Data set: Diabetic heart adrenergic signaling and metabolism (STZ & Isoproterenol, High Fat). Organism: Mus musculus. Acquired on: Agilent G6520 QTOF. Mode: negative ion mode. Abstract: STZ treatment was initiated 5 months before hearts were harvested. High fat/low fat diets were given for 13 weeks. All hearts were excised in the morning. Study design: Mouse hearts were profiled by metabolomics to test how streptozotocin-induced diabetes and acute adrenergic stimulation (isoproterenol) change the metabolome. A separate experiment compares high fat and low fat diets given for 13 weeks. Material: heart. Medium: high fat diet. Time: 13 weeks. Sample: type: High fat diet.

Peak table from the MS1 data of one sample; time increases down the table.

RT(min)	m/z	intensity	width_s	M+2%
4.45	360.990	8.4e2	22	-
4.47	565.205	8.8e2	15	-
4.48	145.993	2.1e3	11	-
4.50	299.186	2.3e3	7	-
4.50	120.030	1.2e3	36	-
4.50	212.057	1.2e3	16	-
4.50	229.130	1.1e3	11	-
4.50	355.239	8.9e2	11	-
4.52	773.492	2.3e3	33	-
4.52	1037.034	2.0e3	34	-
4.52	265.163	1.2e3	6	-
4.52	959.579	1.0e3	20	-
4.55	409.288	3.2e3	18	-
4.55	285.085	2.8e3	35	-
4.55	245.965	1.0e3	14	-
4.57	620.571	1.2e3	29	-
4.58	269.113	4.0e3	23	-
4.58	743.492	1.9e3	16	-
4.60	221.142	4.1e3	17	-
4.60	265.167	1.5e3	11	-
4.60	465.130	1.2e3	6	-
4.62	298.231	2.9e3	20	-
4.62	211.157	2.7e3	18	-
4.62	309.187	2.5e3	8	-
4.62	485.256	1.9e3	20	-
4.62	407.271	1.6e3	18	-
4.62	283.017	1.1e3	9	-
4.63	407.140	1.6e3	10	-
4.63	244.187	1.4e3	13	-
4.65	921.597	3.0e3	41	26
4.65	335.206	1.5e3	25	-
4.65	572.440	1.2e3	55	-
4.67	793.514	1.7e3	14	-
4.67	383.275	1.1e3	10	-
4.67	481.237	9.1e2	22	-
4.67	311.120	8.9e2	11	-
4.68	383.271	1.1e3	22	-
4.70	594.484	1.0e3	47	-
4.70	203.983	9.4e2	37	-
4.70	571.444	9.2e2	63	-
4.72	340.313	2.2e3	32	-
4.72	452.120	9.7e2	63	-
4.73	148.037	8.6e2	5	-
4.75	288.067	1.3e3	5	-
4.75	901.460	1.1e3	54	-
4.75	680.588	1.0e3	53	-
4.75	761.543	9.8e2	22	-
4.75	333.195	8.4e2	20	-
4.77	899.461	1.6e3	54	-
4.77	310.264	1.1e3	9	-
4.77	605.380	8.5e2	20	-
4.78	195.127	2.8e3	15	-
4.78	145.991	2.4e3	31	-
4.78	283.397	8.4e2	23	-
4.80	294.170	2.1e3	11	-
4.80	271.094	1.0e3	13	-
4.80	1089.637	9.7e2	48	-
4.80	666.574	8.3e2	62	-
4.82	212.055	1.3e3	14	-
4.85	940.559	1.4e3	32	-
4.85	220.134	1.3e3	18	-
4.85	480.287	1.1e3	25	-
4.87	147.035	3.6e3	27	-
4.87	898.456	2.6e3	51	-
4.87	164.175	1.2e3	10	-
4.88	332.252	1.4e3	12	-
4.90	170.001	1.0e3	76	-
4.92	185.143	3.3e3	15	-
4.92	237.136	2.1e3	15	-
4.92	269.120	1.8e3	10	-
4.92	941.561	8.7e2	27	-
4.93	267.215	8.9e2	10	-
4.95	309.158	2.5e3	11	-
4.95	534.466	1.7e3	51	-
4.95	241.079	1.7e3	59	-
4.95	312.210	1.1e3	25	-
4.95	794.503	1.1e3	35	-
4.97	190.006	3.6e3	84	-
4.97	236.092	2.2e3	14	-
4.97	994.549	1.7e3	53	-
4.97	147.986	8.8e2	59	-
4.98	900.457	2.3e3	54	-
4.98	743.510	1.3e3	28	-
4.98	318.047	9.5e2	19	-
4.98	228.069	8.4e2	17	-
4.98	90.038	8.3e2	16	-
5.00	145.992	2.5e3	38	-
5.00	216.156	1.9e3	18	-
5.00	1029.519	9.2e2	47	-
5.02	125.010	2.2e3	39	-
5.02	995.547	1.4e3	56	-
5.03	311.207	4.4e3	26	-
5.03	271.213	3.0e3	28	-
5.03	501.277	1.2e3	18	-
5.03	251.186	1.1e3	16	-
5.05	993.546	2.7e3	56	-
5.05	474.167	1.9e3	50	-
5.06	150.031	1.1e3	39	-
5.08	310.111	1.3e3	39	-
5.10	436.145	2.7e3	71	-
5.10	269.218	1.3e3	9	-
5.10	343.090	1.1e3	8	-
5.10	189.012	9.5e2	57	-
5.11	473.161	4.9e3	57	-
5.11	850.523	1.1e3	5	-
5.11	937.967	9.4e2	85	-
5.13	269.123	1.2e3	9	-
5.15	282.069	4.6e3	30	-
5.15	131.056	3.7e3	68	-
5.15	836.513	2.5e3	74	-
5.15	212.055	1.7e3	39	-
5.15	172.132	1.2e3	19	-
5.15	963.612	1.0e3	46	-
5.15	113.046	9.7e2	16	-
5.15	810.474	9.6e2	6	-
5.16	1088.636	1.4e3	50	-
5.16	301.075	1.0e3	45	-
5.16	183.127	8.7e2	11	-
5.18	193.111	9.2e2	21	-
5.18	180.047	8.8e2	13	-
5.20	381.081	9.0e2	24	-
5.21	341.069	2.6e3	13	-
5.21	570.442	2.3e3	62	-
5.21	353.326	1.9e3	35	-
5.23	751.490	1.3e3	8	-
5.25	169.112	2.1e3	29	-
5.25	149.036	9.8e2	48	-
5.25	254.207	9.8e2	30	-
5.25	606.558	9.1e2	93	-
5.26	962.607	2.4e3	57	-
5.26	794.517	8.6e2	10	-
5.28	890.558	3.5e3	71	-
5.28	269.118	1.3e3	10	-
5.28	185.108	1.0e3	13	-
5.28	810.478	9.9e2	45	-
5.28	778.528	8.6e2	11	-
5.31	961.604	3.7e3	62	-
5.31	161.035	2.2e3	78	-
5.33	777.526	1.7e3	74	-
5.33	635.184	9.3e2	24	-
5.33	739.507	9.2e2	8	-
5.35	407.141	9.4e2	16	-
5.36	832.598	2.0e3	39	-
5.36	304.036	1.6e3	9	-
5.36	251.189	8.5e2	30	-
5.38	89.036	2.8e3	59	-
5.38	1051.026	1.8e3	65	-
5.38	751.509	1.7e3	18	-
5.38	658.549	1.4e3	93	-
5.38	211.118	1.2e3	17	-
5.38	573.152	1.1e3	10	-
5.40	769.477	3.2e3	27	-
5.40	1130.559	1.1e3	29	-
5.41	684.569	1.1e3	58	-
5.41	643.534	9.6e2	43	-
5.41	167.099	9.4e2	8	-
5.41	241.185	8.3e2	10	-
5.43	285.091	2.1e3	19	-
5.43	97.021	1.7e3	68	-
5.45	891.562	2.2e3	68	-
5.45	341.077	1.7e3	14	-
5.45	719.444	1.6e3	60	-
5.45	315.237	1.2e3	27	-
5.45	407.135	1.1e3	9	-
5.45	617.151	9.9e2	41	-
5.46	761.543	1.9e3	60	-
5.46	760.463	1.7e3	71	-
5.46	620.573	1.7e3	179	-
5.46	683.567	9.5e2	48	-
5.46	306.037	8.7e2	39	-
5.48	938.602	2.9e3	73	-
5.48	913.596	2.3e3	43	-
5.48	241.081	1.1e3	10	-
5.50	646.589	1.1e3	8	-
5.51	919.594	1.9e3	37	-
5.51	869.525	1.6e3	46	-
5.51	313.222	1.5e3	28	-
5.51	268.209	9.9e2	24	-
5.51	959.947	9.3e2	11	-
5.51	763.539	8.5e2	23	-
5.53	737.504	1.6e3	90	-
5.53	501.223	1.4e3	23	-
5.53	442.115	1.1e3	24	-
5.55	173.107	1.7e3	21	-
5.55	180.035	1.1e3	15	-
5.56	1108.575	1.1e3	28	-
5.56	167.097	9.7e2	17	-
5.58	1074.610	2.1e3	39	-
5.58	188.127	8.6e2	7	-
5.60	136.024	3.6e3	38	-
5.61	436.081	1.7e3	29	-
5.61	478.064	1.3e3	39	-
5.61	920.596	1.3e3	38	-
5.61	573.145	1.2e3	10	-
5.63	407.141	1.0e3	20	-
5.65	207.000	2.1e3	14	-
5.65	536.135	1.3e3	28	-
5.66	762.532	9.0e2	22	-
5.66	666.580	8.3e2	24	-
5.68	341.075	1.5e3	11	-
5.68	450.187	8.6e2	13	-
5.69	535.132	3.9e3	32	-
5.69	135.126	1.1e3	42	-
5.69	483.098	9.0e2	13	-
5.71	1048.598	3.6e3	37	26
5.71	543.118	1.7e3	29	-
5.71	271.087	1.3e3	100	-
5.71	342.986	8.6e2	25	-
5.73	108.013	3.0e3	40	-
5.73	429.163	2.9e3	32	-
5.73	212.060	1.3e3	10	-
5.73	610.169	1.1e3	37	-
5.73	1075.613	1.1e3	38	-
5.73	177.030	8.9e2	32	-
5.74	464.135	3.6e3	34	-
5.74	557.114	3.5e3	32	-
5.74	188.125	1.5e3	25	-
5.74	222.077	1.4e3	18	-
5.74	581.207	1.4e3	27	-
5.74	718.213	1.4e3	25	-
5.74	806.514	9.8e2	14	-
5.74	764.525	8.6e2	44	-
5.76	442.113	1.1e3	32	-
5.76	696.232	1.1e3	29	-
5.76	487.121	1.1e3	33	-
5.78	609.166	3.2e3	41	-
5.78	466.136	1.6e3	37	-
5.78	763.542	1.1e3	6	-
5.78	287.146	9.6e2	14	-
5.79	627.475	1.5e3	41	-
5.79	340.990	1.4e3	41	-
5.79	188.127	1.3e3	12	-
5.79	837.523	9.3e2	10	-
5.81	327.014	3.6e3	40	-
5.81	329.234	2.1e3	35	-
5.81	465.141	1.6e3	30	-
5.83	486.117	3.8e3	31	-
5.83	647.217	1.2e3	34	-
5.83	391.269	1.0e3	37	-
5.83	762.519	9.3e2	12	-
5.83	769.497	9.0e2	16	-
5.84	625.233	1.3e3	26	-
5.84	343.105	1.2e3	16	-
5.86	326.019	1.5e3	41	-
5.86	888.596	1.1e3	19	-
5.86	1084.576	9.7e2	30	-
5.86	857.331	8.5e2	24	-
5.88	488.227	1.2e3	48	-
5.88	738.511	8.5e2	69	-
5.88	727.434	8.4e2	6	-
5.89	289.042	2.9e3	28	-
5.89	488.117	1.3e3	38	-
5.89	751.496	1.3e3	12	-
5.89	1159.952	9.1e2	263	-
5.89	646.587	8.4e2	60	-
5.91	165.081	3.1e3	17	-
5.91	763.534	1.3e3	8	-
5.91	810.493	8.4e2	23	-
5.93	196.063	4.6e3	57	-
5.93	239.063	2.1e3	66	-
5.93	1024.599	9.1e2	34	-
5.94	211.069	1.8e3	32	-
5.94	217.019	9.3e2	27	-
5.96	766.507	3.8e3	75	-
5.96	309.262	1.6e3	27	-
5.98	429.354	1.1e3	34	-
5.98	522.468	9.2e2	25	-
5.99	59.009	4.2e3	89	-
5.99	780.520	2.6e3	66	-
5.99	215.021	2.2e3	85	-
5.99	341.088	1.0e3	11	-
5.99	359.101	9.5e2	67	-
5.99	311.205	9.5e2	15	-
5.99	616.447	9.2e2	36	-
5.99	539.177	8.9e2	7	-
6.01	849.551	2.9e3	64	-
6.01	155.098	1.7e3	22	-
6.01	277.199	1.6e3	20	-
6.01	727.443	9.9e2	9	-
6.03	558.442	1.0e3	69	-
6.04	465.135	1.2e3	5	-
6.04	171.126	1.1e3	31	-
6.06	775.513	1.2e3	27	-
6.08	825.512	1.9e3	67	-
6.08	198.061	1.9e3	50	-
6.08	254.063	9.3e2	38	-
6.08	131.055	9.2e2	7	-
6.09	893.555	1.3e3	84	-
6.09	882.522	1.2e3	47	-
6.09	680.591	1.2e3	124	-
6.09	393.355	8.8e2	37	-
6.11	763.522	1.2e3	9	-
6.11	222.089	8.8e2	9	-
6.13	772.491	4.0e3	67	-
6.13	887.589	2.3e3	97	-
6.13	159.093	1.7e3	17	-
6.13	101.017	1.7e3	46	-
6.13	781.524	1.3e3	55	-
6.13	751.507	1.1e3	19	-
6.14	538.168	3.3e3	57	-
6.14	249.132	2.0e3	48	-
6.14	110.970	1.4e3	17	-
6.14	173.075	1.1e3	15	-
6.18	698.457	1.4e3	15	-
6.18	173.072	1.2e3	28	-
6.19	774.506	3.2e3	65	-
6.19	806.527	1.3e3	65	-
6.19	761.534	1.3e3	21	-
6.19	421.207	1.2e3	60	-
6.19	171.091	9.3e2	31	-
6.21	824.522	3.2e3	124	-
6.21	721.453	2.6e3	61	-
6.21	160.088	1.5e3	42	-
6.21	695.439	1.5e3	60	-
6.21	540.166	1.4e3	53	-
6.21	764.511	1.1e3	13	-
6.21	221.104	1.0e3	15	-
6.24	773.501	4.8e3	53	-
6.24	285.085	2.4e3	167	-
6.24	895.578	1.3e3	58	-
6.24	888.589	1.2e3	100	-
6.24	853.541	1.2e3	22	-
6.24	775.507	1.0e3	55	-
6.24	797.503	9.3e2	83	-
6.26	642.533	1.5e3	158	-
6.26	775.519	1.0e3	21	-
6.26	842.931	9.6e2	9	-
6.26	381.076	9.0e2	52	-
6.29	850.546	4.1e3	103	-
6.29	367.341	2.4e3	52	-
6.31	208.058	9.3e2	41	-
6.31	256.077	8.3e2	24	-
6.33	243.035	1.9e3	25	-
6.33	838.523	1.8e3	60	-
6.33	147.076	1.5e3	54	-
6.33	810.498	9.6e2	55	-
6.33	751.493	9.1e2	9	-
6.33	465.132	9.1e2	9	-
6.34	722.458	1.5e3	56	-
6.34	92.921	1.0e3	50	-
6.37	699.462	9.2e2	19	-
6.39	791.520	1.1e3	26	-
6.41	812.506	2.0e3	69	-
6.42	851.550	2.1e3	102	-
6.46	876.510	1.2e3	24	-
6.46	223.017	1.1e3	56	-
6.46	141.082	8.8e2	39	-
6.47	764.506	1.1e3	12	-
6.47	736.458	8.7e2	75	-
6.47	737.502	8.3e2	17	-
6.49	343.108	1.9e3	62	-
6.49	243.037	1.6e3	18	-
6.51	858.530	1.2e3	25	-
6.51	600.210	1.0e3	22	-
6.51	753.444	1.0e3	47	45
6.51	781.518	1.0e3	18	-
6.51	113.016	8.8e2	25	-
6.52	852.541	3.0e3	97	-
6.52	407.138	1.2e3	97	-
6.52	171.092	1.2e3	24	-
6.56	435.025	1.3e3	46	-
6.56	877.545	8.7e2	32	-
6.57	1134.608	1.1e3	36	-
6.59	221.055	2.9e3	39	-
6.59	647.290	1.1e3	24	-
6.59	465.142	1.0e3	16	-
6.59	878.557	1.0e3	9	-
6.59	672.443	9.8e2	22	-
6.61	658.544	9.7e2	10	-
6.62	726.495	1.6e3	22	-
6.62	170.995	1.1e3	85	-
6.64	795.502	4.8e3	74	-
6.64	120.030	1.1e3	90	-
6.64	239.049	9.1e2	10	-
6.71	279.011	1.4e3	38	-
6.72	247.031	9.0e2	31	-
6.74	846.554	3.5e3	73	-
6.74	671.439	2.3e3	73	-
6.74	878.547	1.3e3	50	-
6.74	744.491	1.0e3	22	-
6.74	646.282	9.4e2	22	-
6.74	777.516	9.3e2	16	-
6.74	437.024	9.1e2	51	-
6.76	871.580	2.0e3	49	-
6.76	853.537	1.6e3	44	-
6.76	171.125	1.0e3	30	-
6.76	239.045	8.6e2	28	-
6.77	643.262	3.0e3	33	-
6.77	693.419	1.0e3	86	-
6.79	742.509	4.2e3	73	-
6.79	243.041	1.0e3	5	-
6.81	683.565	1.1e3	26	-
6.81	391.267	9.5e2	50	-
6.81	623.292	8.5e2	13	-
6.82	404.087	1.4e3	15	-
6.82	847.567	1.2e3	31	-
6.82	644.266	1.1e3	32	-
6.82	316.100	1.0e3	81	-
6.82	783.531	9.3e2	21	-
6.84	645.277	2.4e3	31	-
